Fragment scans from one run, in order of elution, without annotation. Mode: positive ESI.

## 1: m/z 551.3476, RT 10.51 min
- very strong (>60%): 551.3544
- medium (5-25%): 142.9394, 226.9585, 232.0979, 269.3056, 275.2069, 354.3871, 363.1558, 480.4472, 481.2588, 481.8792, 482.2631, 501.4686, 509.8783, 519.2192, 528.4938, 549.2889, 549.8161

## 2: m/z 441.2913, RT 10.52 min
- very strong (>60%): 441.2962
- medium (5-25%): 265.9583, 315.1544, 406.7253, 438.2394, 438.2740
- weak (<5%): 158.9629, 173.0798, 273.0550, 287.1474, 306.9792, 320.3806, 335.2189, 359.1841, 362.3311, 364.3248, 435.2168, 439.2036

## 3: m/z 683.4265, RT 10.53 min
- very strong (>60%): 683.4325
- medium (5-25%): 129.9925, 216.1298, 318.2183, 322.8328, 341.3481, 352.9161, 362.2270, 362.9319, 396.8911, 447.3119, 466.2916, 491.9008, 550.7469, 597.3342, 613.3235, 634.4143, 664.6852

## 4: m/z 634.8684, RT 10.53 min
- very strong (>60%): 226.9519
- strong (25-60%): 158.9650, 362.9251, 430.9126
- medium (5-25%): 157.0989, 175.0966, 184.8901, 199.0987, 232.1342, 294.9433, 298.8769, 498.8950, 567.4345, 597.4899, 618.4391, 632.3907, 632.4369, 633.1567

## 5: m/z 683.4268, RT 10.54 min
- very strong (>60%): 683.4353
- medium (5-25%): 121.1200, 158.9649, 226.9472, 264.2666, 297.2813, 303.1449, 419.2351, 442.8776, 485.3147, 495.8150, 545.0426, 557.7311, 613.3406, 646.9227, 647.3987, 668.4413, 681.3925

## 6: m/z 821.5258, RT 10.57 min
- very strong (>60%): 821.5336
- medium (5-25%): 226.9494, 267.2192, 789.5054
- weak (<5%): 149.1300, 217.1405, 439.2746, 556.3409, 565.2974, 566.9252, 621.3878, 679.9706, 750.4157, 790.8466, 799.8555, 818.9147, 819.0742, 819.2044

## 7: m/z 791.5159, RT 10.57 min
- very strong (>60%): 791.5255
- strong (25-60%): 226.9492
- medium (5-25%): 97.0123, 158.9629, 161.1258, 262.1936, 295.2121, 306.8921, 311.9510, 317.2127, 438.2282, 472.8991, 497.3087, 535.2875, 537.3706, 652.4323, 777.7590, 789.5119

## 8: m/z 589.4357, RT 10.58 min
- very strong (>60%): 173.0793, 525.2784
- strong (25-60%): 164.9220, 174.0789, 182.9010, 184.8893, 201.0864, 243.1234, 282.9117, 288.2041, 320.8654, 336.9338, 389.4679, 441.3043, 555.8856, 587.0615, 587.4661, 587.5245

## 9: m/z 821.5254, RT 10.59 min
- very strong (>60%): 226.9498, 819.1865, 819.5283
- strong (25-60%): 174.9387, 197.9742, 233.8112, 252.8739, 346.7738, 415.7867, 417.9160, 794.1357, 799.5281, 799.8597, 800.1912, 800.5334, 818.5337, 818.8123, 819.4912

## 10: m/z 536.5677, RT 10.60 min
- very strong (>60%): 536.5751
- strong (25-60%): 264.2674
- medium (5-25%): 123.1304, 159.9633, 175.1520, 200.1955, 226.9504, 239.8297, 257.1041, 265.9621, 281.2857, 284.2935, 404.9092, 421.1733, 481.2863, 489.8196, 499.7853, 520.4617

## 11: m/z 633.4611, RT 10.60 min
- very strong (>60%): 633.4670
- strong (25-60%): 226.9510, 362.9235, 430.9102
- medium (5-25%): 138.9744, 158.9625, 164.9202, 176.9742, 192.1259, 210.9241, 243.1266, 247.2028, 257.8418, 357.1464, 367.2445, 498.8943, 569.3163, 618.4295

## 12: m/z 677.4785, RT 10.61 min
- very strong (>60%): 226.9489, 247.2013
- strong (25-60%): 184.8848, 186.0856, 201.1344, 252.8781, 257.1017, 259.1570, 265.9590, 287.0599, 339.9103, 350.2330, 356.9997, 472.9425, 598.8823, 642.9200, 647.3890, 648.4326

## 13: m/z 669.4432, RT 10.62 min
- very strong (>60%): 669.4493
- strong (25-60%): 226.9515
- medium (5-25%): 117.0930, 158.9679, 257.8321, 283.2598, 311.2966, 329.2007, 362.9308, 430.9119, 441.2424, 441.2878, 469.2815, 566.8873, 634.8785, 636.3458, 666.9500, 667.4097

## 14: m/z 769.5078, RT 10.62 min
- very strong (>60%): 226.9523, 769.5178
- strong (25-60%): 158.9618, 430.9087, 765.5230
- medium (5-25%): 172.1019, 227.9624, 237.1585, 327.0375, 362.9234, 401.9588, 469.2833, 498.8987, 567.8892, 634.8849, 648.3512, 766.5289, 767.5144

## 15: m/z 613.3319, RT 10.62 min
- very strong (>60%): 613.3408
- medium (5-25%): 158.9629, 199.1380, 205.9815, 226.9526, 243.0924, 250.1876, 272.9468, 419.1455, 420.8954, 433.2385, 490.8331, 508.5828, 553.2982, 569.0549, 570.3376, 611.3464, 611.4478

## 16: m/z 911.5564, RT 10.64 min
- very strong (>60%): 226.9500, 631.3289
- strong (25-60%): 265.9564, 367.1795, 405.1316, 437.1496, 494.5623, 632.3262, 658.3324, 749.5154, 834.2095, 908.4633
- medium (5-25%): 197.9741, 362.9260, 401.9445, 633.3318, 683.3522, 684.3611

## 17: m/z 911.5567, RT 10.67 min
- very strong (>60%): 911.5701
- medium (5-25%): 631.3281, 683.3566
- weak (<5%): 212.2441, 226.9527, 285.2415, 337.2782, 469.2883, 470.2862, 494.5641, 495.5528, 566.8850, 632.3370, 633.3470, 684.3599, 749.5137, 750.5257, 751.5353

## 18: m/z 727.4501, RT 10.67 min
- very strong (>60%): 727.4553
- medium (5-25%): 145.0674, 227.9653, 229.1448, 232.9233, 252.8785, 285.2395, 337.2765, 350.9781, 424.2749, 499.3224, 565.4980, 592.8060, 659.4462, 668.4672, 686.4257, 725.4803, 725.5214

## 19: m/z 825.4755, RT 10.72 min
- very strong (>60%): 789.5102, 825.4843
- strong (25-60%): 790.5202
- medium (5-25%): 206.1416, 219.9593, 243.0893, 336.2109, 352.8003, 416.8628, 477.2590, 497.3070, 505.3357, 533.2565, 791.5184, 792.5336, 799.8470, 804.2634, 822.0322

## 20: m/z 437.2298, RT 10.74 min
- very strong (>60%): 437.2356
- medium (5-25%): 145.0986, 184.8884, 199.2111, 226.9538, 252.8802, 254.8749, 320.8601, 388.8789, 408.2159, 434.2864, 435.1878, 435.2234, 435.2797, 435.6571
- weak (<5%): 133.0970, 434.7644, 435.1297

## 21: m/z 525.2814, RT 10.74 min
- very strong (>60%): 525.2874
- medium (5-25%): 108.0798, 142.9380, 163.1586, 184.8864, 310.2029, 320.8707, 405.2296, 458.3021, 515.7554, 522.3099, 522.5591, 522.5983, 522.8353, 523.2913, 523.3315, 523.5748, 523.6068

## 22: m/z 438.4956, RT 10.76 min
- very strong (>60%): 438.5014
- weak (<5%): 129.9879, 184.8869, 211.9020, 212.9463, 227.1276, 242.2861, 251.0445, 285.1374, 301.1746, 301.2177, 322.8675, 356.0524, 369.7697, 371.1697, 393.1686, 403.2605, 421.7573

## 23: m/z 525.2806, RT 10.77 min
- very strong (>60%): 525.2847
- strong (25-60%): 523.5583
- medium (5-25%): 142.9369, 179.0001, 184.8906, 243.3064, 318.8718, 320.8622, 341.1702, 388.8496, 418.2046, 512.1320, 522.5549, 522.5970, 522.7986, 523.2265, 523.2811, 523.5928

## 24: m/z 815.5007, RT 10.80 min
- very strong (>60%): 815.5077
- medium (5-25%): 158.9604, 226.9507, 247.8355, 317.2037, 331.2804, 356.3493, 401.9229, 456.8375, 474.9398, 475.3129, 664.9418, 688.0862, 715.6036, 790.5273, 812.5536, 813.4865, 813.5458

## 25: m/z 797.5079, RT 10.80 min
- very strong (>60%): 797.5144
- strong (25-60%): 519.2919
- medium (5-25%): 158.9611, 164.9212, 222.1401, 226.9496, 261.2180, 276.0924, 296.8742, 389.2400, 499.3135, 520.2961, 593.8224, 673.6643, 685.4626, 727.4587, 793.5310, 794.5486

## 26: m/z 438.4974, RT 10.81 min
- very strong (>60%): 171.0149, 172.9752, 185.8929, 238.9120, 301.1774, 303.1727, 407.2153
- strong (25-60%): 177.1225, 184.9145, 214.2584, 226.9538, 273.0978, 277.8713, 302.1893, 321.8680, 405.7306, 436.2140, 436.3179

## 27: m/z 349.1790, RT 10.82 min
- very strong (>60%): 349.1836
- medium (5-25%): 107.0040, 281.0054
- weak (<5%): 209.9626, 243.9466, 281.8936, 305.1761, 347.1717, 347.2581

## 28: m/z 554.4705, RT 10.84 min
- very strong (>60%): 554.4779
- strong (25-60%): 477.3909, 551.3535
- medium (5-25%): 122.0945, 142.9379, 143.0248, 158.9704, 199.1043, 253.2169, 254.2197, 282.2879, 478.3952, 510.4163, 511.2954, 550.6260, 551.6219, 552.3508, 552.6099

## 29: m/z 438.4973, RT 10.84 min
- very strong (>60%): 438.5023
- weak (<5%): 129.9834, 135.0050, 169.0864, 184.8874, 195.1447, 199.1015, 199.1577, 207.9830, 214.2510, 286.3184, 301.6981, 352.3704, 371.1675, 406.2131, 435.3870, 436.3136, 436.7295

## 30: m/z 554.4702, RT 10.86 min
- very strong (>60%): 554.4780
- strong (25-60%): 142.9407, 477.3946, 551.3522, 552.3582
- medium (5-25%): 122.0977, 217.1971, 225.1844, 235.2078, 253.2159, 399.1944, 478.3989, 484.2457, 510.4136, 523.0266, 527.9906, 550.8760, 551.6273

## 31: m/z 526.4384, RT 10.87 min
- very strong (>60%): 477.3926
- strong (25-60%): 235.2064, 253.2155, 478.3998
- medium (5-25%): 147.1167, 184.8880, 217.2027, 225.1896, 226.9571, 254.2162, 320.8645, 388.8491, 457.3312, 479.3967, 509.4171, 523.5552, 524.4705, 524.5858

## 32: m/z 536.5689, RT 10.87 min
- very strong (>60%): 536.5769
- strong (25-60%): 533.4091
- medium (5-25%): 111.0752, 129.9884, 130.1628, 244.8396, 257.2044, 258.2094, 265.9610, 267.8671, 270.3223, 362.9206, 459.3808, 463.2452, 476.1726, 533.3069, 533.9987, 534.5676

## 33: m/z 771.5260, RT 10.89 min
- very strong (>60%): 226.9498
- strong (25-60%): 158.9663, 498.9000, 566.8877, 769.4810, 769.5265
- medium (5-25%): 363.9375, 413.2688, 430.9184, 489.6610, 504.8214, 634.8751, 678.9648, 683.2345, 723.4841, 726.4583, 730.2021, 769.8560

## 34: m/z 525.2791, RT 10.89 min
- very strong (>60%): 522.5908, 523.5712
- strong (25-60%): 184.8885, 229.8324, 455.3129, 495.8463, 522.5124, 523.3953
- medium (5-25%): 177.1543, 186.8874, 207.1831, 243.9404, 271.2755, 322.8579, 327.1996, 389.1263, 467.2549, 522.3062

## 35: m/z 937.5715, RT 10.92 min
- very strong (>60%): 937.5828
- medium (5-25%): 226.9515, 659.3577, 681.3447, 702.8559
- weak (<5%): 137.0593, 294.9397, 313.2704, 363.9258, 365.1116, 430.9283, 497.3273, 612.0852, 660.3657, 664.8851, 683.3585, 775.5284, 800.9305

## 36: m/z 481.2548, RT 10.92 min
- very strong (>60%): 481.2616
- strong (25-60%): 441.2983
- medium (5-25%): 141.1318, 149.0236, 150.0233, 175.0939, 187.0560, 255.1586, 295.1756, 315.1686, 394.1519, 422.4319, 442.2945, 451.0659, 453.2328, 478.1592, 479.2740, 479.3568

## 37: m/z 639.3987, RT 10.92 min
- very strong (>60%): 639.4064
- medium (5-25%): 122.0944, 202.0866, 209.0521, 283.2583, 308.1345, 352.8935, 363.9220, 401.9319, 569.3105, 570.2960, 575.3917, 593.1967, 596.4490, 614.0712, 636.4121, 636.9130, 637.4739

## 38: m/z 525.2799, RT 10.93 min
- very strong (>60%): 525.2856
- medium (5-25%): 184.8922, 188.1027, 226.9476, 270.2796, 270.3107, 271.3211, 307.1500, 320.8668, 322.9327, 337.9537, 356.1726, 388.8529, 430.7438, 455.3118, 521.5888, 522.5602, 523.5972

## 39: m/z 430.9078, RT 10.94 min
- very strong (>60%): 226.9507
- strong (25-60%): 429.3163
- medium (5-25%): 90.9797, 149.0240, 150.0233, 158.9633, 184.8856, 221.1415, 226.8997, 227.9581, 251.0414, 254.1382, 360.1314, 362.9183, 415.2495, 416.2524, 428.2858, 429.1691

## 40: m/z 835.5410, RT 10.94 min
- very strong (>60%): 835.5531
- medium (5-25%): 158.9654, 226.9511, 362.9261, 523.2906, 579.3111, 627.4302, 634.8758, 702.8608, 783.9768, 831.4725, 833.5665, 833.9410
- weak (<5%): 173.0877, 320.8582, 430.9139, 526.8523, 566.8932

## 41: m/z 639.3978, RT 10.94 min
- very strong (>60%): 158.9679, 174.0132, 200.9509, 226.9535, 270.9738, 283.2597, 363.9297, 569.3135, 605.3677, 636.4066, 637.3761
- strong (25-60%): 199.1015, 465.1876, 469.9283, 498.2822, 510.5659, 546.6050, 620.3560

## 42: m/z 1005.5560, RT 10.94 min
- very strong (>60%): 937.5816
- strong (25-60%): 226.9507, 938.5883
- medium (5-25%): 326.9727, 362.9319, 439.5103, 455.3133, 456.8409, 633.7477, 659.3597, 702.8558, 721.3300, 776.5271, 827.9611, 835.5553, 836.5546, 938.7354, 939.6024

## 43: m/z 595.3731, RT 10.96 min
- very strong (>60%): 595.3811
- medium (5-25%): 158.9617, 184.8900, 200.1081, 208.1352, 226.9524, 261.2115, 313.2706, 362.9177, 448.2552, 455.3412, 456.8470, 482.7618, 525.2923, 526.2927, 581.1159, 592.4982, 593.4243

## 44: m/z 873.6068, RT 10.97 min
- very strong (>60%): 441.2972, 455.3141
- strong (25-60%): 226.9524, 438.5031, 439.5052
- medium (5-25%): 158.9651, 265.9686, 362.9254, 393.2752, 430.9135, 442.3030, 456.3108, 457.3188, 488.3184, 498.9030, 583.2576, 854.2153, 871.6761

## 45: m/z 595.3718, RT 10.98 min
- very strong (>60%): 525.2866
- strong (25-60%): 100.1144, 173.0819, 184.9198, 197.1376, 285.2987, 340.3729, 362.9248, 403.3045, 456.3354, 464.5167, 487.5753, 490.3127, 547.6524, 550.5860, 593.3428, 593.4305, 593.6330

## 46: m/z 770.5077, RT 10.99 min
- very strong (>60%): 226.9530
- strong (25-60%): 362.9248, 430.9171, 498.8972, 566.8956, 634.8743, 768.5266, 770.5134
- medium (5-25%): 158.9666, 265.9517, 344.2172, 344.7528, 517.3474, 655.9088, 729.6907, 750.8310, 751.2183, 767.5137

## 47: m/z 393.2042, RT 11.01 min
- very strong (>60%): 393.2100
- medium (5-25%): 129.9901, 152.1246, 226.9520, 391.2023, 391.3355
- weak (<5%): 156.9866, 184.9848, 189.0867, 239.0841, 257.0879, 328.9153, 348.8261, 353.9111, 355.1591, 391.3877

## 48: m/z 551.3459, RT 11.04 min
- very strong (>60%): 551.3525
- strong (25-60%): 548.4644, 549.4721
- medium (5-25%): 109.1045, 122.0990, 140.1476, 144.0862, 170.0972, 272.0823, 284.1871, 294.6937, 311.9369, 348.0460, 436.5006, 481.2701, 511.4926, 522.5811, 549.4025

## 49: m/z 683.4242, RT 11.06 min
- very strong (>60%): 683.4335
- medium (5-25%): 157.1089, 226.9548, 359.8973, 548.4616, 549.4700, 550.4695, 614.7128
- weak (<5%): 161.1232, 208.1352, 228.9581, 311.9088, 384.2301, 389.8489, 480.3423, 503.3376, 645.6630, 681.3798

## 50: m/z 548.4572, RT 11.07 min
- very strong (>60%): 481.2582
- strong (25-60%): 186.0801, 226.9507, 229.2292, 276.1553, 287.1508, 298.3335, 331.1319, 342.9224, 357.1914, 459.2399, 463.2623, 481.3155, 509.9590, 510.9887, 545.5730, 546.5493, 548.4598

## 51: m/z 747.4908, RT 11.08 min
- very strong (>60%): 747.5004
- medium (5-25%): 469.2771, 519.2947
- weak (<5%): 133.1016, 226.9539, 243.0803, 335.2609, 447.2913, 470.2789, 520.2927, 608.3962, 684.4414, 696.5292, 713.5296, 714.5351, 731.5489, 732.5496, 745.0001

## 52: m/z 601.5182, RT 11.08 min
- very strong (>60%): 226.9505, 362.9262, 430.9061, 599.3448
- strong (25-60%): 150.1305, 158.9619, 173.0743, 227.9516, 344.9006, 431.2025, 469.9274, 488.7802, 503.2481, 538.4504, 545.5816, 559.3209, 571.4977, 598.4581

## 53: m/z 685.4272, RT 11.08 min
- very strong (>60%): 683.4286, 685.4306
- medium (5-25%): 115.0729, 117.0886, 183.0974, 330.2200, 479.9670, 483.2735, 607.4113, 671.2847, 681.2000, 681.7104, 681.9317, 682.1945, 682.4399, 682.6996, 682.9348, 683.5123

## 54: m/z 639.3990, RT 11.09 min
- very strong (>60%): 639.4056
- medium (5-25%): 251.2274, 254.2873, 261.1278, 283.2657, 297.9862, 384.7095, 453.7922, 476.3026, 491.3268, 540.7158, 569.2993, 570.3312, 576.5045, 623.9152, 636.4185, 637.3400, 637.4244

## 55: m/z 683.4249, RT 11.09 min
- very strong (>60%): 683.4318
- medium (5-25%): 237.0021, 345.8883, 364.2448, 373.2453, 408.2599, 427.2810, 430.9338, 490.3127, 495.2736, 613.3333, 615.3640, 620.3856, 631.9299, 649.4105, 677.9326, 680.9312, 681.4803

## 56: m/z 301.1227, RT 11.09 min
- very strong (>60%): 301.1246
- medium (5-25%): 96.9260, 163.9269, 184.8842, 231.0921, 235.2039, 260.1831, 261.0924, 283.1713, 298.3505, 299.1079, 299.1737

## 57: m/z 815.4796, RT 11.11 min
- very strong (>60%): 747.5018
- strong (25-60%): 748.5010
- medium (5-25%): 469.2763, 470.2781, 519.2942, 749.5059, 769.4792
- weak (<5%): 203.0515, 299.0741, 429.2787, 447.2943, 473.3275, 485.8015, 509.2768, 520.3037, 750.5102, 770.4888, 788.5307

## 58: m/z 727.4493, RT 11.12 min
- very strong (>60%): 685.4327, 727.4595
- strong (25-60%): 285.2408
- medium (5-25%): 127.0323, 162.9397, 250.8838, 291.1918, 315.8510, 335.2596, 427.2070, 545.4590, 546.3538, 657.3771, 658.3783, 663.4028, 671.6134, 686.4319, 707.9307

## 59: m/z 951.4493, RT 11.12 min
- very strong (>60%): 747.4991
- strong (25-60%): 748.5073, 906.4581
- medium (5-25%): 212.2093, 226.9543, 303.2003, 401.9347, 469.2802, 470.2809, 509.2614, 712.4763, 749.5128, 750.5024, 770.4849, 815.4825, 905.4565, 947.6034, 949.6744

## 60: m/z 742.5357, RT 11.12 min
- very strong (>60%): 469.2744
- strong (25-60%): 285.2426, 519.2933
- medium (5-25%): 149.1299, 211.2034, 261.2182, 262.2213, 265.9572, 286.2450, 335.2574, 469.9043, 520.2913, 545.4514, 546.4445, 546.4777, 563.4693, 564.4713, 722.0764

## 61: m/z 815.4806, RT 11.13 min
- very strong (>60%): 747.4999
- strong (25-60%): 748.5038
- medium (5-25%): 469.2733, 749.5025, 769.4785
- weak (<5%): 211.2073, 299.0703, 323.1903, 362.9185, 470.2849, 516.3068, 519.2911, 521.3116, 745.4090, 750.5120, 770.4894, 811.3849, 813.5251

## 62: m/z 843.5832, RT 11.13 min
- very strong (>60%): 226.9496, 413.2578, 840.4813, 841.6114
- strong (25-60%): 228.2268, 294.9469, 414.4117, 430.9046, 456.3061, 477.3065, 578.8582, 707.9253, 744.9200, 772.4075, 774.4872, 809.2264, 818.2081, 824.2083

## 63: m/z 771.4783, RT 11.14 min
- very strong (>60%): 769.5222, 771.4884
- strong (25-60%): 158.9626, 226.9533, 498.8971
- medium (5-25%): 227.9484, 313.2788, 362.9217, 363.9334, 566.8895, 591.4952, 593.5021, 634.8897, 636.4152, 637.4254, 702.8439, 705.1637, 745.5123

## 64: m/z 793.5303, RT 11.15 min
- very strong (>60%): 226.9503, 497.3057, 498.3089, 747.5341, 790.1839
- strong (25-60%): 109.1059, 239.2380, 251.2337, 412.9341, 433.2766, 438.5029, 541.2898, 729.5422, 736.8802, 770.5139, 771.8306, 789.8721, 791.5284

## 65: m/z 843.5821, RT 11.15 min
- very strong (>60%): 843.5917
- medium (5-25%): 129.9924, 158.9637, 186.1234, 226.9512, 236.1480, 252.9655, 294.9344, 318.2181, 362.9360, 430.9106, 504.6778, 520.3076, 566.8869, 772.5250, 781.7711, 819.8619, 839.5649

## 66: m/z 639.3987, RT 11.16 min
- very strong (>60%): 639.4023
- strong (25-60%): 569.4547, 636.4168
- medium (5-25%): 179.1199, 207.1542, 226.9556, 265.9573, 283.2662, 293.2501, 483.3040, 569.3094, 570.3152, 570.4684, 594.9380, 636.9028, 637.3996, 637.4118, 637.5359

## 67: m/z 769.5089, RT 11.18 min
- very strong (>60%): 226.9507, 769.5176
- strong (25-60%): 158.9633, 498.9032
- medium (5-25%): 313.2846, 362.9303, 430.9185, 470.2811, 495.3896, 566.8868, 634.8748, 636.4232, 686.4886, 686.5363, 702.8636, 746.1646, 766.5341, 767.5247

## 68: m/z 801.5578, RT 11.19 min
- very strong (>60%): 226.9509, 430.9103, 634.8685, 799.4825, 799.5221
- strong (25-60%): 150.1257, 283.3087, 320.8688, 362.9239, 435.0257, 463.3135, 487.0613, 498.8988, 563.4047, 606.4141, 636.4131, 761.1575, 799.6750

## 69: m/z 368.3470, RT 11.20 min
- very strong (>60%): 282.3155, 326.3419
- medium (5-25%): 101.0626, 129.9857, 141.1083, 220.9433, 261.1312, 283.3160, 299.3175, 301.1725, 308.3324, 309.3391, 312.3291, 327.3424, 329.2404, 350.3484, 366.1506, 366.3761

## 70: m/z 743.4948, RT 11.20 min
- very strong (>60%): 226.9529, 519.2887, 631.3688
- strong (25-60%): 129.9854, 158.9659, 164.9236, 166.9118, 285.2451, 300.8910, 447.2698, 460.3582, 469.9203, 472.8948, 531.5271, 614.5649, 625.0696, 708.9459, 741.4707

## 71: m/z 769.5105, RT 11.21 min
- very strong (>60%): 226.9522
- strong (25-60%): 158.9647, 362.9244, 430.9128, 498.9000, 566.8925, 634.8785, 704.5309, 767.5269
- medium (5-25%): 292.1845, 360.8760, 591.5031, 686.5096, 693.4220, 703.5288, 722.5082, 766.5287, 767.5901

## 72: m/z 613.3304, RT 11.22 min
- very strong (>60%): 613.3382
- strong (25-60%): 611.3581
- medium (5-25%): 226.9478, 241.1383, 245.1043, 270.9739, 282.3135, 311.3186, 337.1458, 450.5126, 467.3022, 495.3544, 610.3395, 610.5076, 610.5600, 610.6429, 610.8533, 611.4193

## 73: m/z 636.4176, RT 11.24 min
- very strong (>60%): 226.9510, 430.9113, 636.4234
- strong (25-60%): 158.9639, 362.9249, 396.2162, 569.3082, 634.4470
- medium (5-25%): 207.1230, 227.9594, 265.9624, 430.9591, 438.2140, 465.1922, 513.2772, 620.1631, 634.5463, 634.7294

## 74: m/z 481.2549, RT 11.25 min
- very strong (>60%): 441.2951, 478.2379, 479.4064
- strong (25-60%): 127.1603, 165.0963, 183.1138, 243.2849, 289.1104, 298.1859, 341.0676, 369.1924, 378.2960, 424.2383, 435.3431, 471.8481, 478.1509, 478.2853, 479.2637

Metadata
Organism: Cyanobacteria
MS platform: maXis
Study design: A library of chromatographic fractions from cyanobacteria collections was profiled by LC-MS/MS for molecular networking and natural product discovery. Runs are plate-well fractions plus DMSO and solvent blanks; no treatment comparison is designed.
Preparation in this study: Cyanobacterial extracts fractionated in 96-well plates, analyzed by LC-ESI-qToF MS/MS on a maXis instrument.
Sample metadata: method: LC-ESI-qToF MS/MS, maXis
Study: Cyanobacteria
